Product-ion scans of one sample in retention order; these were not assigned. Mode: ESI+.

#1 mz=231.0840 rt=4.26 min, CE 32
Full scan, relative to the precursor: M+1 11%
mass/charge & rel_int \\
231.0839 & 100 \\
173.0792 & 1 \\
183.9116 & 1 \\
136.9043 & 1 \\
86.0960 & 1 \\
188.9244 & 1 \\
170.9144 & 1 \\
217.9510 & 1 \\
84.9590 & 1 \\
198.9842 & 1 \\
216.9178 & 1 \\

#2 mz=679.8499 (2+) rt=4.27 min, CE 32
mass/charge & rel_int \\
679.8498 & 100 \\
110.0713 & 62 \\
964.4983 & 28 \\
395.2026 & 11 \\
965.4926 & 10 \\
367.2105 & 8 \\
416.2613 & 5 \\
671.3340 & 4 \\
209.1024 & 3 \\
150.0663 & 3 \\
551.2816 & 3 \\
867.4513 & 3 \\
670.8373 & 3 \\
796.3968 & 2 \\
122.0714 & 2 \\
235.1191 & 2 \\
659.3530 & 2 \\
223.1551 & 2 \\
237.0982 & 2 \\
155.0924 & 2 \\
482.7494 & 2 \\
306.1566 & 2 \\
349.2000 & 2 \\
606.8081 & 2 \\
947.4678 & 2 \\
147.0766 & 2 \\
671.8347 & 2 \\
398.7088 & 2 \\
531.2817 & 2 \\
266.1255 & 2 \\
542.2742 & 2 \\
551.7851 & 2 \\
219.0869 & 1 \\
549.2300 & 1 \\
166.0610 & 1 \\
107.1585 & 1 \\

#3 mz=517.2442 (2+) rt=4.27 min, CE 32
mass/charge & rel_int \\
681.8301 & 100 \\
159.0764 & 98 \\
141.0659 & 91 \\
72.0809 & 63 \\
129.1022 & 63 \\
187.0715 & 62 \\
682.3307 & 56 \\
84.0445 & 51 \\
102.0551 & 43 \\
84.0808 & 41 \\
621.2876 & 32 \\
682.8301 & 25 \\
110.0717 & 24 \\
124.0397 & 23 \\
256.1314 & 20 \\
101.0711 & 19 \\
106.0501 & 17 \\
96.0450 & 15 \\
355.1612 & 15 \\
673.3104 & 13 \\
199.0722 & 13 \\
240.1366 & 13 \\
239.1512 & 13 \\
835.3810 & 12 \\
406.1897 & 12 \\
226.1176 & 11 \\
450.7224 & 11 \\
624.3181 & 10 \\
537.7706 & 10 \\
510.9080 & 10 \\
622.2900 & 10 \\
272.1241 & 9 \\
672.8203 & 9 \\
217.0845 & 9 \\
537.2620 & 8 \\
145.0607 & 8 \\

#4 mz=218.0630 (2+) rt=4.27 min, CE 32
mass/charge & rel_int \\
85.0284 & 100 \\
194.0526 & 90 \\
209.0594 & 84 \\
200.0529 & 81 \\
183.9128 & 74 \\
191.0587 & 72 \\
142.5387 & 62 \\
218.0614 & 45 \\
203.0571 & 37 \\
159.0651 & 35 \\
133.0175 & 34 \\
151.5439 & 29 \\
201.9220 & 29 \\
180.0551 & 28 \\
187.9744 & 26 \\
189.9908 & 25 \\
145.0507 & 24 \\
199.9438 & 24 \\
56.9652 & 22 \\
68.6927 & 19 \\
107.1090 & 18 \\
72.0803 & 17 \\

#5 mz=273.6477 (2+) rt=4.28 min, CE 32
mass/charge & rel_int \\
120.0810 & 100 \\
258.8983 & 15 \\
127.0504 & 10 \\
121.0288 & 10 \\
197.0440 & 7 \\
167.0354 & 7 \\
202.9118 & 7 \\
85.0285 & 5 \\
84.0446 & 4 \\
152.0174 & 4 \\
218.8694 & 4 \\
151.0381 & 4 \\
70.0653 & 3 \\
397.1887 & 2 \\

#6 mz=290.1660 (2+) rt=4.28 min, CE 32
mass/charge & rel_int \\
70.0653 & 100 \\
110.0714 & 62 \\
86.0967 & 31 \\
156.0762 & 31 \\
116.0705 & 26 \\
290.1651 & 21 \\
233.1088 & 17 \\
368.1534 & 11 \\
218.8687 & 10 \\
271.1046 & 8 \\
183.1507 & 8 \\
367.2044 & 7 \\
201.0753 & 7 \\
244.0781 & 6 \\
233.6099 & 6 \\
71.0689 & 5 \\
150.0663 & 5 \\
138.1365 & 4 \\
63.9321 & 4 \\

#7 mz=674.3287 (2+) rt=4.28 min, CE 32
mass/charge & rel_int \\
674.3289 & 100 \\
665.3231 & 30 \\
665.8235 & 15 \\
129.1023 & 14 \\
355.1617 & 13 \\
552.2933 & 12 \\
576.3107 & 10 \\
691.3365 & 10 \\
819.4326 & 7 \\
477.2412 & 7 \\
101.0710 & 6 \\
609.8074 & 5 \\
552.7963 & 5 \\
947.4888 & 5 \\
337.1507 & 4 \\
240.1343 & 4 \\
284.0862 & 4 \\
373.1761 & 4 \\
239.1498 & 4 \\
226.1191 & 3 \\
216.0987 & 3 \\
465.7373 & 3 \\
390.2089 & 3 \\
465.2436 & 3 \\
187.1088 & 2 \\
181.0613 & 2 \\
610.2992 & 2 \\
272.1273 & 2 \\
489.2762 & 2 \\
383.1552 & 2 \\
244.1305 & 2 \\
245.1257 & 2 \\
820.4263 & 2 \\
692.3358 & 2 \\
356.1598 & 2 \\
338.1448 & 2 \\

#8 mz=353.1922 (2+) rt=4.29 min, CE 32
mass/charge & rel_int \\
129.1022 & 100 \\
86.0965 & 84 \\
84.0809 & 41 \\
132.1027 & 35 \\
60.0447 & 34 \\
105.0659 & 34 \\
70.0289 & 30 \\
84.0445 & 17 \\
240.1347 & 14 \\
260.1966 & 14 \\
344.1799 & 13 \\
335.6802 & 12 \\
216.0937 & 12 \\
490.2934 & 12 \\
574.2524 & 11 \\
344.6783 & 8 \\
181.0614 & 8 \\
400.2019 & 8 \\
287.6275 & 7 \\
307.6576 & 7 \\
175.0710 & 7 \\
101.0714 & 7 \\
129.0662 & 7 \\
442.1959 & 6 \\
503.2816 & 6 \\
216.1354 & 6 \\
247.1277 & 6 \\
459.2167 & 6 \\
590.3163 & 6 \\
321.1647 & 5 \\
74.0599 & 5 \\
72.0811 & 5 \\
201.1218 & 5 \\
70.0649 & 5 \\
74.0232 & 5 \\
327.1650 & 4 \\

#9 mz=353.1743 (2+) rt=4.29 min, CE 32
mass/charge & rel_int \\
129.1023 & 100 \\
86.0964 & 96 \\
60.0447 & 38 \\
84.0808 & 38 \\
132.1021 & 35 \\
70.0290 & 33 \\
105.0661 & 31 \\
84.0443 & 18 \\
335.6695 & 15 \\
240.1339 & 15 \\
574.2514 & 15 \\
490.2885 & 14 \\
344.1804 & 13 \\
216.0947 & 12 \\
459.2238 & 11 \\
181.0612 & 10 \\
260.1973 & 10 \\
307.6617 & 10 \\
344.6786 & 9 \\
157.0613 & 8 \\
129.0665 & 8 \\
400.2029 & 8 \\
101.0709 & 8 \\
74.0239 & 8 \\
175.0730 & 7 \\
287.6272 & 7 \\
222.1245 & 7 \\
205.0984 & 6 \\
216.1355 & 6 \\
330.1773 & 6 \\
247.1309 & 6 \\
88.0396 & 6 \\
503.2848 & 5 \\
74.0599 & 5 \\
72.0810 & 5 \\
102.0550 & 5 \\

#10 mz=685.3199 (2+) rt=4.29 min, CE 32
mass/charge & rel_int \\
685.3204 & 100 \\
563.2847 & 14 \\
676.3156 & 11 \\
676.8107 & 7 \\
641.8044 & 6 \\
563.7860 & 6 \\
620.8001 & 6 \\
576.3074 & 4 \\
519.7696 & 3 \\
632.7985 & 3 \\
129.1026 & 3 \\
642.3058 & 3 \\
621.2982 & 3 \\
794.3317 & 3 \\
633.2941 & 2 \\
577.2864 & 2 \\
101.0708 & 2 \\
520.2698 & 2 \\
677.3031 & 2 \\
550.2623 & 2 \\
355.1623 & 1 \\
554.7708 & 1 \\
612.2878 & 1 \\
175.1192 & 1 \\
611.7838 & 1 \\
451.2296 & 1 \\
112.0866 & 1 \\
478.2766 & 1 \\
667.8066 & 1 \\
489.2779 & 1 \\
324.1646 & 1 \\
171.3128 & 1 \\
581.2646 & 1 \\
554.2791 & 1 \\
795.3248 & 1 \\
568.2681 & 1 \\

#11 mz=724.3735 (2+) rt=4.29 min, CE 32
mass/charge & rel_int \\
724.3724 & 100 \\
110.0716 & 19 \\
201.1235 & 9 \\
129.1029 & 6 \\
717.9980 & 6 \\
225.0993 & 5 \\
203.1055 & 4 \\
714.7592 & 4 \\
497.2614 & 4 \\
229.1199 & 4 \\
882.4791 & 4 \\
717.6598 & 4 \\
718.6215 & 4 \\
510.2588 & 4 \\
674.8386 & 3 \\
715.8600 & 3 \\
147.0774 & 3 \\
715.3281 & 3 \\
231.1001 & 3 \\
195.0813 & 3 \\
718.3440 & 3 \\
284.1371 & 3 \\
249.0993 & 3 \\
130.0503 & 3 \\
673.3066 & 3 \\
197.1049 & 2 \\
1106.5663 & 2 \\
548.2885 & 2 \\
101.0709 & 2 \\
156.0767 & 2 \\
250.1309 & 2 \\

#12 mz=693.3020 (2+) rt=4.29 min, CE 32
mass/charge & rel_int \\
688.3154 & 100 \\
110.0714 & 84 \\
129.1023 & 76 \\
693.3092 & 52 \\
623.6207 & 40 \\
195.0773 & 35 \\
655.9737 & 29 \\
687.9935 & 27 \\
658.9765 & 26 \\
684.2955 & 22 \\
306.1452 & 20 \\
217.0816 & 19 \\
226.1555 & 18 \\
653.2971 & 18 \\
509.2433 & 16 \\
278.1501 & 15 \\
216.0982 & 14 \\
101.0708 & 13 \\
106.0498 & 13 \\
742.3290 & 13 \\
187.0709 & 12 \\
159.0916 & 12 \\
621.9628 & 12 \\
600.7657 & 11 \\
1063.4672 & 11 \\
870.8858 & 11 \\
236.1401 & 10 \\
125.0711 & 10 \\
184.1079 & 10 \\
323.1740 & 10 \\
684.7951 & 9 \\
186.0870 & 9 \\
682.3116 & 9 \\
212.1030 & 9 \\
862.3603 & 9 \\
145.0609 & 9 \\

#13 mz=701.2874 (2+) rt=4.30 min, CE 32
mass/charge & rel_int \\
695.6352 & 100 \\
695.9678 & 88 \\
110.0714 & 86 \\
129.1023 & 73 \\
692.2847 & 60 \\
630.9550 & 40 \\
195.0773 & 37 \\
631.2850 & 37 \\
683.2811 & 34 \\
696.2960 & 30 \\
692.7775 & 25 \\
1085.4518 & 24 \\
663.3015 & 24 \\
666.2996 & 22 \\
666.6310 & 21 \\
663.6241 & 20 \\
306.1441 & 19 \\
753.3287 & 19 \\
159.0926 & 18 \\
611.7606 & 18 \\
226.1599 & 18 \\
873.3483 & 17 \\
695.3091 & 16 \\
101.0706 & 14 \\
881.8797 & 14 \\
683.7755 & 13 \\
212.1020 & 13 \\
400.1430 & 13 \\
278.1522 & 13 \\
125.0714 & 13 \\
631.6082 & 12 \\
882.3589 & 12 \\
236.1374 & 12 \\
477.2381 & 11 \\
184.1073 & 11 \\
256.1441 & 11 \\

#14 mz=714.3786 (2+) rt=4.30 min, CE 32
mass/charge & rel_int \\
110.0714 & 100 \\
964.5098 & 50 \\
679.8538 & 35 \\
708.2864 & 23 \\
1051.9695 & 14 \\
965.4795 & 13 \\
708.6202 & 13 \\
129.1018 & 12 \\
680.3458 & 12 \\
707.9617 & 11 \\
1051.4562 & 9 \\
705.8492 & 9 \\
367.2094 & 8 \\
416.2628 & 8 \\
867.4202 & 7 \\
195.0788 & 6 \\
538.2220 & 6 \\
651.3348 & 6 \\
947.4474 & 6 \\
122.0708 & 6 \\
302.7997 & 5 \\
395.1984 & 5 \\
482.7562 & 5 \\
671.3397 & 5 \\
464.2604 & 5 \\
551.2880 & 4 \\
538.7110 & 4 \\
377.1945 & 4 \\
249.0970 & 4 \\
509.2052 & 4 \\

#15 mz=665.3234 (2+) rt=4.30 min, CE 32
mass/charge & rel_int \\
110.0714 & 100 \\
129.1023 & 88 \\
659.3030 & 60 \\
659.6356 & 51 \\
147.0764 & 43 \\
130.0491 & 41 \\
195.0775 & 38 \\
659.9704 & 29 \\
187.0709 & 27 \\
594.6129 & 26 \\
627.2979 & 21 \\
626.9627 & 20 \\
226.1558 & 19 \\
594.9428 & 19 \\
306.1441 & 18 \\
159.0961 & 16 \\
278.1495 & 15 \\
557.2490 & 15 \\
204.0972 & 14 \\
976.4292 & 13 \\
509.2386 & 13 \\
170.0438 & 12 \\
212.1017 & 12 \\
236.1394 & 12 \\
698.8181 & 11 \\
101.0710 & 10 \\
256.1461 & 10 \\
658.9785 & 10 \\
595.2745 & 10 \\
125.0707 & 10 \\
818.8610 & 10 \\
102.0551 & 10 \\
323.1726 & 9 \\
660.3007 & 9 \\
184.1086 & 9 \\
291.1276 & 9 \\

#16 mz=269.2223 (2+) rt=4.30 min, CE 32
mass/charge & rel_int \\
260.7094 & 100 \\
269.2226 & 96 \\
112.1122 & 33 \\
251.7035 & 30 \\
84.0809 & 26 \\
58.0656 & 25 \\
261.2116 & 24 \\
409.3086 & 21 \\
260.2114 & 12 \\
214.1697 & 11 \\
148.0617 & 10 \\
480.3786 & 9 \\
252.2049 & 8 \\
255.0398 & 8 \\
147.0592 & 7 \\
392.2856 & 6 \\
391.2914 & 6 \\
165.1343 & 6 \\
200.5480 & 5 \\
242.6982 & 5 \\
174.1386 & 5 \\
98.0963 & 5 \\
223.1743 & 5 \\
129.1384 & 5 \\
410.3080 & 4 \\
195.6603 & 4 \\
136.0749 & 4 \\
207.1400 & 4 \\
270.9591 & 3 \\
319.2293 & 3 \\
179.1301 & 3 \\
301.2126 & 3 \\
251.2025 & 3 \\
352.2404 & 3 \\
167.1311 & 3 \\
222.1656 & 3 \\

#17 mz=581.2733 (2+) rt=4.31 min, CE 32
mass/charge & rel_int \\
147.0763 & 100 \\
234.1084 & 64 \\
129.1024 & 63 \\
130.0499 & 59 \\
84.0808 & 54 \\
84.0444 & 45 \\
110.0715 & 44 \\
141.0657 & 40 \\
159.0771 & 38 \\
102.0554 & 34 \\
187.0711 & 34 \\
571.7202 & 28 \\
101.0707 & 24 \\
217.0821 & 21 \\
572.2388 & 18 \\
928.4138 & 17 \\
488.2360 & 17 \\
704.3506 & 16 \\
576.2892 & 16 \\
562.7083 & 15 \\
975.4843 & 15 \\
124.0400 & 15 \\
687.3401 & 14 \\
203.1022 & 13 \\
226.1187 & 13 \\
355.1612 & 13 \\
231.0955 & 12 \\
239.1511 & 12 \\
86.0960 & 12 \\
199.0691 & 11 \\
136.0756 & 11 \\
240.1400 & 11 \\
140.0717 & 11 \\
337.1517 & 9 \\
216.0972 & 9 \\
1015.4940 & 9 \\

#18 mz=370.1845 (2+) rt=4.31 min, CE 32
mass/charge & rel_int \\
86.0965 & 100 \\
129.1025 & 58 \\
136.0759 & 19 \\
626.2859 & 15 \\
348.1891 & 14 \\
186.1243 & 12 \\
370.1873 & 11 \\
84.0806 & 10 \\
251.1031 & 9 \\
229.1188 & 8 \\
511.2440 & 8 \\
243.1455 & 6 \\
234.1436 & 4 \\
87.1000 & 4 \\
627.2861 & 3 \\
364.1864 & 3 \\
361.1795 & 3 \\
233.0916 & 3 \\
291.1676 & 3 \\
130.1061 & 2 \\
609.2518 & 2 \\
205.0971 & 2 \\
106.0502 & 2 \\
330.1733 & 2 \\
84.0444 & 2 \\
110.0710 & 2 \\
129.1247 & 2 \\
406.2050 & 2 \\
331.1655 & 2 \\
147.1168 & 2 \\
60.0444 & 2 \\
58.3701 & 1 \\

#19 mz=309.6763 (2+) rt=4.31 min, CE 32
mass/charge & rel_int \\
129.1023 & 100 \\
86.0964 & 71 \\
300.6709 & 56 \\
84.0808 & 39 \\
84.0445 & 38 \\
132.1019 & 30 \\
240.1345 & 29 \\
260.1968 & 24 \\
301.1697 & 24 \\
213.0959 & 22 \\
102.0549 & 22 \\
140.0705 & 20 \\
235.1193 & 16 \\
110.0713 & 15 \\
292.1483 & 15 \\
101.0712 & 12 \\
185.0910 & 12 \\
184.1086 & 10 \\
212.1028 & 10 \\
223.0800 & 8 \\
194.0927 & 8 \\
371.2302 & 8 \\
74.0601 & 7 \\
283.1534 & 7 \\
70.0653 & 7 \\
167.0802 & 7 \\
291.6667 & 6 \\
166.0619 & 6 \\
195.0771 & 6 \\
487.2499 & 6 \\
83.0604 & 6 \\
341.1445 & 5 \\
243.1689 & 5 \\
309.6790 & 5 \\
139.0870 & 4 \\
258.1463 & 4 \\

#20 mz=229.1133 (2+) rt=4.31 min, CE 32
mass/charge & rel_int \\
120.0809 & 100 \\
213.0982 & 20 \\
235.1191 & 15 \\
110.0713 & 15 \\
223.0826 & 11 \\
310.1508 & 10 \\
292.1404 & 9 \\
166.0610 & 8 \\
121.0843 & 7 \\
70.0652 & 5 \\
103.0545 & 4 \\
207.1248 & 4 \\
162.1022 & 2 \\
236.1204 & 2 \\
138.0664 & 2 \\
195.0891 & 2 \\
311.1527 & 1 \\
214.1008 & 1 \\
217.1087 & 1 \\
93.0695 & 1 \\
229.1161 & 1 \\
293.1455 & 1 \\
263.1165 & 1 \\

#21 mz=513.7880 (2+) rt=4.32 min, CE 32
mass/charge & rel_int \\
513.7885 & 100 \\
129.1022 & 22 \\
442.2732 & 14 \\
84.0809 & 12 \\
84.0445 & 9 \\
145.0976 & 9 \\
116.0706 & 9 \\
386.2277 & 7 \\
238.1181 & 7 \\
100.0758 & 5 \\
771.4517 & 5 \\
110.0719 & 5 \\
130.0485 & 4 \\
504.7837 & 4 \\
456.2608 & 4 \\
128.0703 & 3 \\
82.0653 & 3 \\
505.2933 & 3 \\
197.1031 & 3 \\
399.7097 & 3 \\
86.0963 & 3 \\
102.0547 & 3 \\
193.0972 & 2 \\
214.1254 & 2 \\
167.0821 & 2 \\
210.1236 & 2 \\
221.0926 & 2 \\
465.2639 & 2 \\
112.0864 & 2 \\
139.0861 & 2 \\
256.1320 & 2 \\
147.0769 & 2 \\
570.3709 & 2 \\
229.1541 & 2 \\
440.7534 & 2 \\
443.2791 & 2 \\

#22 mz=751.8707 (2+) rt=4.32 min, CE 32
mass/charge & rel_int \\
751.8740 & 100 \\
683.3407 & 12 \\
110.0712 & 10 \\
683.8530 & 7 \\
156.0776 & 6 \\
136.0757 & 6 \\
743.3589 & 4 \\
742.8596 & 4 \\
129.1035 & 2 \\
184.6046 & 2 \\
169.3157 & 2 \\

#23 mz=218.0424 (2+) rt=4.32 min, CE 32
mass/charge & rel_int \\
218.0425 & 100 \\
196.0374 & 79 \\
183.0293 & 70 \\
174.0225 & 41 \\
85.0285 & 31 \\
188.0401 & 27 \\
183.9118 & 27 \\
210.0348 & 12 \\
145.0510 & 11 \\
179.0325 & 10 \\
187.9762 & 10 \\
129.0461 & 8 \\
381.3056 & 7 \\
159.0658 & 7 \\
140.0107 & 7 \\
205.0109 & 7 \\
201.9219 & 7 \\
100.1126 & 7 \\
215.3654 & 7 \\
187.0301 & 6 \\
155.5461 & 6 \\
107.3214 & 6 \\
110.6691 & 6 \\
101.9790 & 6 \\
109.4644 & 6 \\
86.9339 & 5 \\

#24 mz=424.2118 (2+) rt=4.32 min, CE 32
mass/charge & rel_int \\
110.0712 & 100 \\
72.0808 & 87 \\
129.1024 & 66 \\
86.0966 & 62 \\
70.0655 & 58 \\
106.0502 & 56 \\
84.0445 & 50 \\
84.0809 & 41 \\
156.0773 & 36 \\
206.8519 & 28 \\
164.2327 & 26 \\
302.8473 & 25 \\
59.5820 & 24 \\
103.2307 & 22 \\

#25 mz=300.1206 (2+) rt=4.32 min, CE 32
mass/charge & rel_int \\
282.0557 & 100 \\
302.0569 & 97 \\
86.0964 & 63 \\
284.0352 & 45 \\
84.0806 & 35 \\
202.0490 & 27 \\
263.1193 & 27 \\
184.1087 & 27 \\
129.1019 & 23 \\
286.0254 & 22 \\
194.0930 & 21 \\
266.0190 & 21 \\
292.1574 & 20 \\
83.0599 & 16 \\
278.1272 & 16 \\
220.0597 & 14 \\
132.1025 & 14 \\
291.6666 & 14 \\
268.0078 & 13 \\
212.1013 & 13 \\
226.1160 & 13 \\
323.1315 & 12 \\
487.2492 & 11 \\
218.3488 & 11 \\
100.9361 & 11 \\
60.4685 & 11 \\
84.0436 & 10 \\
87.7650 & 10 \\
54.4432 & 8 \\

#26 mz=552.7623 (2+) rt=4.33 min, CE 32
mass/charge & rel_int \\
147.0767 & 100 \\
234.1084 & 66 \\
130.0501 & 64 \\
355.1624 & 50 \\
84.0445 & 45 \\
129.1024 & 34 \\
552.7676 & 27 \\
101.0714 & 23 \\
217.0821 & 22 \\
853.4145 & 18 \\
84.0811 & 18 \\
383.1560 & 17 \\
337.1493 & 17 \\
102.0553 & 16 \\
754.3400 & 16 \\
576.2988 & 16 \\
199.0727 & 15 \\
240.1339 & 13 \\
704.3504 & 13 \\
239.1517 & 11 \\
284.0902 & 11 \\
940.4109 & 10 \\
871.4346 & 10 \\
181.0613 & 10 \\
226.1186 & 9 \\
216.0984 & 9 \\
511.2137 & 8 \\
227.0673 & 8 \\
958.4346 & 8 \\
373.1707 & 7 \\
854.3937 & 7 \\
400.1815 & 7 \\
356.1648 & 7 \\
272.1252 & 6 \\
244.1291 & 6 \\
470.7175 & 5 \\

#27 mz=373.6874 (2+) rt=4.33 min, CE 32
mass/charge & rel_int \\
72.0808 & 100 \\
647.2991 & 19 \\
532.2727 & 17 \\
373.6884 & 9 \\
55.0545 & 8 \\
187.1080 & 6 \\
648.3025 & 4 \\
239.1507 & 4 \\
433.2055 & 4 \\
533.2743 & 4 \\
416.1793 & 3 \\
112.0877 & 3 \\
259.0914 & 3 \\
215.1013 & 3 \\
70.0654 & 3 \\
73.0841 & 3 \\
115.0870 & 3 \\
241.1302 & 2 \\
403.2309 & 2 \\
287.1352 & 2 \\
256.1769 & 2 \\
371.2057 & 1 \\
354.1796 & 1 \\
286.1732 & 1 \\
148.0612 & 1 \\
169.0987 & 1 \\
84.0446 & 1 \\
241.0803 & 1 \\
170.0812 & 1 \\
269.1282 & 1 \\
630.2758 & 1 \\

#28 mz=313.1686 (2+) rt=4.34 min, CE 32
mass/charge & rel_int \\
110.0714 & 100 \\
74.0601 & 97 \\
187.1080 & 58 \\
299.0612 & 42 \\
161.0922 & 33 \\
338.1819 & 33 \\
251.1503 & 33 \\
70.0653 & 24 \\
84.0444 & 23 \\
56.0498 & 18 \\
524.2820 & 17 \\
320.1720 & 16 \\
281.0497 & 14 \\
116.0710 & 14 \\
189.0876 & 13 \\
324.1660 & 12 \\
282.1490 & 12 \\
437.2478 & 11 \\
234.1221 & 11 \\
166.0612 & 9 \\
143.0804 & 9 \\
91.0545 & 9 \\
235.1217 & 7 \\
86.0968 & 7 \\
306.1573 & 6 \\
288.1485 & 5 \\
149.0244 & 5 \\
98.0607 & 5 \\
138.0670 & 5 \\
223.1569 & 4 \\
188.1122 & 4 \\
60.0450 & 4 \\
297.0451 & 4 \\
525.2867 & 4 \\
173.1298 & 4 \\
339.1952 & 4 \\

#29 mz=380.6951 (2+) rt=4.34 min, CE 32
mass/charge & rel_int \\
72.0808 & 100 \\
532.2723 & 37 \\
201.1234 & 32 \\
229.1194 & 19 \\
106.0496 & 19 \\
136.0761 & 17 \\
247.1063 & 12 \\
661.3063 & 12 \\
84.0446 & 10 \\
102.0555 & 10 \\
183.1136 & 9 \\
60.0448 & 6 \\
433.2037 & 6 \\
55.0546 & 6 \\
239.1522 & 6 \\
380.6969 & 6 \\
533.2717 & 5 \\
70.0656 & 5 \\
115.0868 & 5 \\
84.0811 & 5 \\
259.0919 & 5 \\
416.1860 & 5 \\
302.7977 & 4 \\
112.0876 & 4 \\
403.2324 & 4 \\
362.1376 & 4 \\
130.0508 & 3 \\
275.1049 & 3 \\
86.0967 & 3 \\
662.3287 & 3 \\
241.1349 & 3 \\
287.1352 & 3 \\
73.0841 & 3 \\
241.0824 & 3 \\
61.9865 & 3 \\
68.8132 & 2 \\

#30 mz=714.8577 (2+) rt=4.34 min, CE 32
mass/charge & rel_int \\
714.8584 & 100 \\
110.0715 & 22 \\
147.0766 & 18 \\
130.0499 & 11 \\
195.0879 & 10 \\
290.1617 & 5 \\
705.8531 & 4 \\
218.1149 & 4 \\
641.8292 & 4 \\
129.1023 & 4 \\
362.1643 & 4 \\
706.3524 & 3 \\
964.5126 & 3 \\
395.2069 & 3 \\
632.8122 & 3 \\
308.1723 & 3 \\
679.8464 & 3 \\
1067.5452 & 3 \\
563.7894 & 3 \\
101.0709 & 2 \\
167.0930 & 2 \\
145.0611 & 2 \\
377.1958 & 2 \\
642.3325 & 2 \\
275.1365 & 2 \\
520.2788 & 2 \\
201.0872 & 2 \\
621.2995 & 2 \\
216.1362 & 2 \\
1282.6217 & 2 \\
780.4055 & 1 \\
633.3126 & 1 \\
159.1125 & 1 \\
563.2783 & 1 \\
680.3625 & 1 \\
634.3320 & 1 \\

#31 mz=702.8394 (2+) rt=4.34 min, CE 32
mass/charge & rel_int \\
702.8411 & 100 \\
609.8070 & 10 \\
552.2938 & 9 \\
129.1023 & 8 \\
576.3099 & 8 \\
691.3371 & 8 \\
819.4307 & 5 \\
477.2416 & 5 \\
947.4958 & 5 \\
610.3058 & 4 \\
141.0656 & 4 \\
159.0766 & 4 \\
355.1640 & 4 \\
552.7955 & 3 \\
101.0710 & 3 \\
240.1341 & 3 \\
693.8380 & 3 \\
187.0720 & 3 \\
239.1507 & 3 \\
694.3300 & 2 \\
226.1184 & 2 \\
145.0608 & 2 \\
216.0974 & 2 \\
102.0551 & 2 \\
244.1307 & 2 \\
465.7401 & 2 \\
213.1222 & 2 \\
390.2095 & 2 \\
692.3425 & 2 \\
465.2424 & 2 \\
489.2773 & 2 \\
930.4696 & 2 \\
272.1247 & 2 \\
948.4830 & 1 \\
245.1242 & 1 \\
173.0558 & 1 \\

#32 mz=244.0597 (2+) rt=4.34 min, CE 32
mass/charge & rel_int \\
88.0394 & 100 \\
85.0285 & 40 \\
326.0809 & 27 \\
70.0289 & 25 \\
90.0554 & 24 \\
185.5383 & 22 \\
398.0641 & 22 \\
370.0692 & 19 \\
284.0712 & 18 \\
283.0741 & 18 \\
185.0814 & 17 \\
149.5456 & 15 \\
163.5435 & 14 \\
231.0045 & 14 \\
172.5492 & 14 \\
221.0594 & 14 \\
309.0534 & 13 \\
203.5389 & 12 \\
265.0623 & 11 \\
352.0563 & 11 \\
212.0499 & 10 \\
229.0649 & 10 \\
382.0686 & 9 \\
327.0695 & 9 \\
184.9998 & 9 \\
354.0724 & 9 \\
344.0854 & 8 \\
266.0614 & 8 \\
212.9960 & 8 \\
226.5405 & 8 \\
298.0819 & 8 \\
86.0960 & 7 \\
83.0491 & 7 \\
212.5452 & 7 \\
164.0396 & 7 \\
297.0517 & 7 \\

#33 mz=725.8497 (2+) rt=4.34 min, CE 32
mass/charge & rel_int \\
725.8518 & 100 \\
110.0713 & 23 \\
195.0873 & 13 \\
716.8386 & 6 \\
290.1623 & 5 \\
1143.5328 & 4 \\
147.0770 & 4 \\
167.0923 & 4 \\
129.1028 & 3 \\
652.8112 & 3 \\
717.3394 & 3 \\
1313.6364 & 3 \\
1256.5934 & 3 \\
203.1025 & 3 \\
716.3268 & 3 \\
130.0503 & 2 \\
928.3901 & 2 \\
122.0711 & 2 \\
799.3568 & 2 \\
308.1691 & 2 \\
231.0973 & 2 \\
721.1084 & 2 \\
680.2814 & 2 \\
653.3301 & 2 \\
890.1041 & 2 \\
707.2944 & 2 \\
150.0670 & 2 \\
715.3221 & 2 \\
1144.5291 & 2 \\
708.3283 & 2 \\
360.1445 & 1 \\
1314.6328 & 1 \\
672.3095 & 1 \\
682.3265 & 1 \\
302.7949 & 1 \\
554.2723 & 1 \\

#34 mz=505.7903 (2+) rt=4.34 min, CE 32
mass/charge & rel_int \\
505.7911 & 100 \\
129.1022 & 68 \\
84.0808 & 31 \\
116.0706 & 17 \\
442.2777 & 10 \\
70.0652 & 8 \\
240.1339 & 7 \\
222.1236 & 6 \\
386.2262 & 6 \\
434.2610 & 5 \\
197.1032 & 5 \\
214.1248 & 4 \\
771.4479 & 4 \\
391.7168 & 4 \\
448.2587 & 4 \\
141.1021 & 4 \\
112.0880 & 3 \\
139.0864 & 3 \\
86.0964 & 3 \\
457.2651 & 3 \\
130.1056 & 3 \\
216.1340 & 3 \\
570.3719 & 3 \\
496.7860 & 3 \\
198.1246 & 2 \\
168.1130 & 2 \\
229.1544 & 2 \\
279.1456 & 2 \\
497.2836 & 2 \\
84.0446 & 2 \\
434.7639 & 2 \\
657.4005 & 2 \\
448.7591 & 2 \\
443.2791 & 2 \\
297.1535 & 2 \\
386.7298 & 2 \\

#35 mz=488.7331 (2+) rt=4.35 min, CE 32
mass/charge & rel_int \\
72.0808 & 100 \\
106.0499 & 60 \\
355.1614 & 50 \\
129.1023 & 43 \\
84.0444 & 33 \\
754.3375 & 29 \\
337.1519 & 18 \\
102.0550 & 17 \\
84.0809 & 17 \\
383.1555 & 15 \\
240.1344 & 14 \\
239.1489 & 13 \\
448.2415 & 12 \\
181.0600 & 11 \\
101.0709 & 11 \\
576.3035 & 11 \\
853.4116 & 9 \\
372.1850 & 9 \\
226.1181 & 9 \\
284.0870 & 8 \\
377.6699 & 8 \\
488.7333 & 8 \\
755.3338 & 8 \\
422.2142 & 8 \\
187.1082 & 7 \\
511.2167 & 7 \\
227.0650 & 7 \\
356.1622 & 7 \\
413.2073 & 6 \\
88.0392 & 6 \\
328.0797 & 6 \\
244.1325 & 6 \\
222.1240 & 6 \\
110.0717 & 5 \\
272.1239 & 5 \\
559.2791 & 5 \\

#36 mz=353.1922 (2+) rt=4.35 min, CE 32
mass/charge & rel_int \\
129.1025 & 100 \\
105.0661 & 63 \\
60.0447 & 57 \\
84.0808 & 35 \\
216.0987 & 34 \\
260.1970 & 32 \\
490.2881 & 29 \\
86.0963 & 27 \\
344.1878 & 18 \\
181.0610 & 16 \\
240.1337 & 15 \\
344.6801 & 14 \\
335.6751 & 12 \\
84.0445 & 11 \\
132.1024 & 10 \\
164.0359 & 8 \\
300.6696 & 8 \\
70.0652 & 8 \\
203.1018 & 7 \\
199.0699 & 7 \\
601.3197 & 7 \\
353.1898 & 7 \\
147.1129 & 7 \\
339.8446 & 6 \\
243.1690 & 6 \\
491.2913 & 6 \\
116.0717 & 5 \\
346.5057 & 5 \\
231.0948 & 5 \\
336.1764 & 4 \\
126.0551 & 4 \\
345.1789 & 4 \\
70.0292 & 4 \\
129.1246 & 4 \\
321.1593 & 4 \\
389.2510 & 4 \\

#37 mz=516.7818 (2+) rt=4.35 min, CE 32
mass/charge & rel_int \\
516.7817 & 100 \\
129.1024 & 6 \\
468.2551 & 5 \\
116.0706 & 4 \\
508.2692 & 3 \\
84.0806 & 3 \\
1010.5713 & 2 \\
402.7090 & 2 \\
468.7550 & 2 \\
507.7774 & 2 \\
508.7697 & 1 \\
445.2597 & 1 \\
411.7124 & 1 \\
72.0807 & 1 \\
1011.6014 & 1 \\
159.0752 & 1 \\
141.0648 & 1 \\
450.7243 & 1 \\
436.7428 & 1 \\
240.1325 & 1 \\
112.0876 & 1 \\
129.1832 & 1 \\
403.2092 & 1 \\
84.0441 & 1 \\
872.4705 & 1 \\
86.0963 & 1 \\
187.0715 & 1 \\
459.7470 & 1 \\
251.1380 & 1 \\
222.1244 & 1 \\
129.2072 & 1 \\
106.0502 & 1 \\
102.0549 & 1 \\
459.2408 & 1 \\
229.1566 & 1 \\
198.1247 & 1 \\

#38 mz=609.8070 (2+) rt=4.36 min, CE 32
mass/charge & rel_int \\
609.8077 & 100 \\
129.1024 & 12 \\
691.3350 & 10 \\
576.3084 & 9 \\
819.4341 & 8 \\
601.2975 & 7 \\
101.0709 & 7 \\
552.2996 & 5 \\
477.2422 & 4 \\
355.1646 & 4 \\
244.1285 & 4 \\
465.2466 & 3 \\
272.1242 & 3 \\
240.1346 & 3 \\
947.4816 & 3 \\
226.1189 & 3 \\
239.1503 & 3 \\
600.8044 & 3 \\
601.7918 & 3 \\
465.7351 & 3 \\
820.4298 & 2 \\
173.0560 & 2 \\
216.0985 & 2 \\
692.3397 & 2 \\
390.2091 & 2 \\
577.3070 & 2 \\
552.7952 & 2 \\
187.1077 & 2 \\
474.2495 & 2 \\
227.1077 & 2 \\
262.1515 & 2 \\
110.0715 & 2 \\
489.2798 & 2 \\
105.0657 & 2 \\
245.1259 & 2 \\
557.2856 & 1 \\

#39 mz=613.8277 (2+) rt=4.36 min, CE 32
mass/charge & rel_int \\
613.8289 & 100 \\
129.1023 & 27 \\
658.3523 & 7 \\
332.1448 & 6 \\
240.1340 & 4 \\
222.1232 & 3 \\
604.8240 & 3 \\
185.0922 & 3 \\
494.2652 & 3 \\
235.0920 & 3 \\
549.3078 & 2 \\
197.1031 & 2 \\
605.3198 & 2 \\
987.5269 & 2 \\
214.1258 & 2 \\
786.4487 & 2 \\
157.0966 & 2 \\
659.3535 & 2 \\
279.1447 & 2 \\
540.3013 & 2 \\
112.0878 & 2 \\
434.2613 & 2 \\
141.1023 & 2 \\
569.3052 & 2 \\
216.1341 & 2 \\
867.5176 & 1 \\
139.0862 & 1 \\
895.5115 & 1 \\
782.4269 & 1 \\
148.0603 & 1 \\
168.1132 & 1 \\
198.1249 & 1 \\
549.8069 & 1 \\
130.1057 & 1 \\
391.7194 & 1 \\
354.1764 & 1 \\

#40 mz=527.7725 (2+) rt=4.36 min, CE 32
mass/charge & rel_int \\
527.7728 & 100 \\
512.7673 & 8 \\
519.2628 & 6 \\
138.0526 & 5 \\
518.7670 & 5 \\
513.2683 & 3 \\
762.3860 & 3 \\
1032.5604 & 3 \\
470.2414 & 3 \\
479.2477 & 2 \\
519.7575 & 2 \\
517.7715 & 2 \\
1033.5638 & 2 \\
518.2734 & 2 \\
732.3791 & 1 \\
1015.5417 & 1 \\
405.6992 & 1 \\
470.7372 & 1 \\
665.3392 & 1 \\
160.0347 & 1 \\
251.1367 & 1 \\
648.3148 & 1 \\
129.1022 & 1 \\
393.1856 & 1 \\
763.3916 & 1 \\
464.2444 & 1 \\
504.2504 & 1 \\
873.4843 & 1 \\
131.9304 & 1 \\
480.2121 & 1 \\
644.3497 & 1 \\
479.7432 & 1 \\
84.0803 & 1 \\
917.4752 & 1 \\
744.3779 & 1 \\
500.7361 & 1 \\

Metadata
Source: Homo sapiens
Acquired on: Thermo Q Exactive HF-X Orbitrap
Study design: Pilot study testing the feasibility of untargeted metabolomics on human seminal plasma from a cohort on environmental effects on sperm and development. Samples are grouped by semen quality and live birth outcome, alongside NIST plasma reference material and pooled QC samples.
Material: seminal plasma
Clinical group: normal semen quality
Birth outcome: Live birth
Run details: seminal quality: NSQ
Project: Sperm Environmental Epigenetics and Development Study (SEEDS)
